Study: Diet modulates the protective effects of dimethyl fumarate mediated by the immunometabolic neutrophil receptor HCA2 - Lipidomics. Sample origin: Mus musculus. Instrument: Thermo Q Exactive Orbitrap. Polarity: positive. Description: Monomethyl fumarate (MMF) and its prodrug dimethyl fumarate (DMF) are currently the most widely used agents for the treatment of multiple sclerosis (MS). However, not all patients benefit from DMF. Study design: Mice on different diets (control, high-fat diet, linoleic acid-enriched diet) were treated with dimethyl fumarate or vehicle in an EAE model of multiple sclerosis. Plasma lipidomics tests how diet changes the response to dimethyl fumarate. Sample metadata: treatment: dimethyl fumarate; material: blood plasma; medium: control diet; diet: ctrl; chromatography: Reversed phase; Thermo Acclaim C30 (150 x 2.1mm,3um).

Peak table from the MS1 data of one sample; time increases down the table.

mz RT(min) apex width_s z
1153.7181 7.25 7.0e5 11 1
1105.6945 7.25 4.4e5 8 -
738.5055 7.25 2.9e5 10 -
734.1775 7.25 2.7e5 21 -
843.6571 7.25 2.3e5 11 -
959.1221 7.25 2.0e5 26 2
776.5190 7.29 3.2e6 13 1
704.5210 7.29 1.4e6 24 1
844.5055 7.29 6.1e5 13 1
733.1732 7.29 5.2e5 18 3
1243.7483 7.29 3.5e5 8 1
914.1340 7.29 3.0e5 26 -
915.0974 7.29 2.2e5 21 -
710.1611 7.29 1.9e5 11 -
768.5528 7.31 1.9e6 16 1
829.6789 7.31 9.8e5 16 1
1069.2328 7.31 6.0e5 16 -
764.5183 7.31 4.0e5 18 1
851.6589 7.31 3.5e5 16 1
1398.8079 7.31 3.4e5 8 1
758.5698 7.31 3.3e5 45 -
1090.7440 7.31 2.9e5 13 -
858.5252 7.31 2.1e5 13 -
801.6460 7.31 2.1e5 21 -
937.1093 7.31 2.0e5 29 2
805.6154 7.31 2.0e5 11 -
892.1216 7.31 1.9e5 19 -
718.4981 7.35 7.6e5 16 3
762.5039 7.35 6.7e5 11 1
812.5207 7.35 5.6e5 13 1
1553.1004 7.35 4.5e5 10 -
1175.5705 7.35 2.5e5 13 -
1197.5513 7.35 2.4e5 16 1
573.4867 7.35 2.2e5 16 -
920.5369 7.38 7.1e6 14 1
774.5629 7.38 5.4e6 14 1
630.4455 7.38 4.3e6 15 1
868.5227 7.38 2.0e6 14 1
1682.1100 7.38 1.5e6 10 1
796.5449 7.38 1.5e6 14 1
988.5240 7.38 1.3e6 14 1
1660.1282 7.38 1.2e6 13 1
910.5068 7.38 8.1e5 14 1
590.4798 7.38 7.7e5 10 -
937.5260 7.38 7.6e5 14 -
1056.5124 7.38 6.8e5 14 1
850.5927 7.38 6.6e5 21 1
1124.4995 7.38 5.4e5 14 1
853.0492 7.38 5.2e5 11 -
889.6179 7.38 5.1e5 14 1
828.0449 7.38 4.5e5 10 -
934.5535 7.38 4.2e5 11 1
841.5567 7.38 3.8e5 11 -
892.5821 7.38 3.1e5 34 2
1192.4855 7.38 3.0e5 14 -
914.5956 7.38 2.9e5 19 -
1219.5313 7.38 2.8e5 13 1
978.4951 7.38 2.2e5 11 -
869.6060 7.38 2.1e5 17 -
1012.1987 7.38 2.1e5 19 -
760.5811 7.38 2.0e5 34 -
870.5215 7.43 4.2e6 17 1
1632.0941 7.43 1.2e6 13 1
742.5369 7.43 1.1e6 19 1
703.8229 7.43 6.7e5 19 3
1046.7200 7.43 5.5e5 19 2
819.5101 7.43 5.1e5 15 -
1068.7311 7.43 4.9e5 16 1
803.6609 7.43 3.1e5 14 1
1242.8237 7.43 2.8e5 15 2
590.4531 7.43 2.2e5 13 -
743.4612 7.43 2.1e5 13 -
752.5190 7.48 8.2e6 16 1
727.5735 7.48 4.2e6 15 1
749.5552 7.48 1.3e6 17 1
693.5269 7.48 8.8e5 15 -
429.3716 7.48 8.0e5 18 -
995.4853 7.48 5.7e5 15 -
938.5105 7.48 5.3e5 11 1
860.4890 7.48 4.1e5 13 1
1006.4980 7.48 4.1e5 17 -
839.5480 7.48 3.6e5 19 -
761.1981 7.48 3.5e5 13 -
768.4945 7.48 3.2e5 13 -
760.1998 7.48 3.1e5 13 -
1074.4819 7.48 2.4e5 13 -
839.6003 7.48 2.2e5 15 -
745.5816 7.48 1.9e5 10 -
623.5022 7.52 4.9e6 10 1
900.5574 7.52 1.9e6 14 1
905.5141 7.52 1.4e6 10 1
820.5068 7.52 1.4e6 16 1
927.4953 7.52 1.0e6 10 -
1474.8377 7.52 7.4e5 15 -
884.5325 7.52 5.6e5 29 1
1497.8250 7.52 5.4e5 11 -
1491.8664 7.52 5.2e5 15 -
848.5751 7.52 5.0e5 16 1
770.5303 7.52 3.7e5 13 -
677.5584 7.52 2.3e5 10 -
445.3660 7.52 1.9e5 21 -
894.5207 7.56 1.3e6 13 1
1024.7062 7.56 8.4e5 16 2
800.5782 7.56 6.4e5 26 1
842.5061 7.56 4.9e5 16 -
738.6458 7.56 4.0e5 11 -
674.8061 7.56 3.3e5 32 -
803.0366 7.56 2.2e5 10 -
826.5336 7.60 8.8e6 13 1
721.5841 7.60 4.1e6 15 1
790.5727 7.60 1.4e6 15 -
743.5671 7.60 1.2e6 11 -
1583.0811 7.60 1.2e6 24 -
914.5111 7.60 8.6e5 15 -
689.1484 7.60 7.3e5 21 3
836.4927 7.60 5.3e5 12 1
982.4963 7.60 4.4e5 19 -
846.5207 7.65 7.1e6 15 1
814.5333 7.65 4.1e6 15 1
1534.0773 7.65 2.2e6 15 1
794.5092 7.65 1.6e6 19 1
1249.7348 7.65 1.5e6 12 -
1227.7523 7.65 1.4e6 12 1
756.4956 7.65 1.2e6 19 -
880.5792 7.65 1.0e6 15 1
804.6121 7.65 8.2e5 15 -
649.5165 7.65 7.5e5 15 -
1603.0771 7.65 7.3e5 33 -
835.6004 7.65 7.1e5 15 -
719.4580 7.65 5.9e5 15 -
1205.8146 7.65 4.8e5 19 -
779.0324 7.65 4.4e5 12 -
815.5978 7.65 4.3e5 15 -
1562.1104 7.70 9.2e6 27 1
856.5826 7.70 7.9e6 33 1
844.5213 7.70 3.8e6 16 1
1206.3201 7.70 2.3e6 16 2
1231.8329 7.70 2.3e6 13 -
1512.0963 7.70 2.3e6 15 1
1517.1005 7.70 2.1e6 13 -
1652.0806 7.70 1.8e6 13 1
788.5192 7.70 1.8e6 15 1
964.5218 7.70 1.8e6 13 1
829.0489 7.70 1.6e6 10 -
1241.3188 7.70 1.3e6 15 -
1599.1133 7.70 1.1e6 24 -
1002.6924 7.70 1.1e6 23 2
913.5240 7.70 1.1e6 13 -
1181.3154 7.70 1.1e6 13 2
804.0420 7.70 1.0e6 21 -
886.5057 7.70 9.5e5 16 1
1620.0961 7.70 9.3e5 31 1
1032.5099 7.70 8.7e5 10 -
910.5484 7.70 7.9e5 13 -
1658.1056 7.70 7.4e5 12 -
1240.3175 7.70 7.4e5 13 -
674.4719 7.70 4.8e5 16 -
840.5890 7.70 4.1e5 13 -
597.4843 7.70 4.1e5 15 -
946.1625 7.70 3.2e5 12 -
806.5048 7.77 3.5e6 16 -
734.5742 7.77 2.0e6 13 -
980.6799 7.77 1.3e6 26 2
958.6641 7.77 1.2e6 31 2
1218.8225 7.77 1.2e6 13 2
572.5233 7.77 8.3e5 13 -
806.4440 7.77 8.2e5 13 -
865.6183 7.77 7.3e5 16 -
1597.1022 7.77 7.3e5 24 -
1676.0809 7.77 6.6e5 42 -
1678.0857 7.77 5.9e5 27 -
1193.3125 7.77 5.6e5 19 2
1230.8227 7.77 4.7e5 24 -
1596.0929 7.77 4.4e5 19 -
1228.3105 7.77 4.3e5 21 -
786.5951 7.77 3.6e5 26 -
762.5641 7.77 2.8e5 15 -
1608.0927 7.82 3.6e6 15 1
1536.0908 7.82 2.3e6 21 1
1558.0774 7.82 1.7e6 21 1
840.5491 7.82 1.7e6 21 -
764.5573 7.82 1.5e6 18 1
1709.0537 7.82 1.5e6 11 1
1582.0776 7.82 1.1e6 32 -
816.0413 7.82 7.2e5 13 -
903.4951 7.87 4.6e6 11 1
741.5512 7.87 2.5e6 11 1
1740.0348 7.87 2.4e6 8 -
1719.0614 7.87 2.3e6 15 1
1640.0760 7.87 2.0e6 23 -
1742.0481 7.87 1.6e6 14 -
780.4777 7.87 1.5e6 11 -
1764.0267 7.87 9.3e5 18 -
1786.0086 7.87 9.2e5 14 -
1737.0920 7.87 8.2e5 18 -
1674.5616 7.87 4.7e5 18 2
1641.0877 7.91 5.8e6 14 1
1663.0690 7.91 4.9e6 14 1
1685.0518 7.91 2.6e6 11 1
1207.8318 7.91 2.0e6 14 -
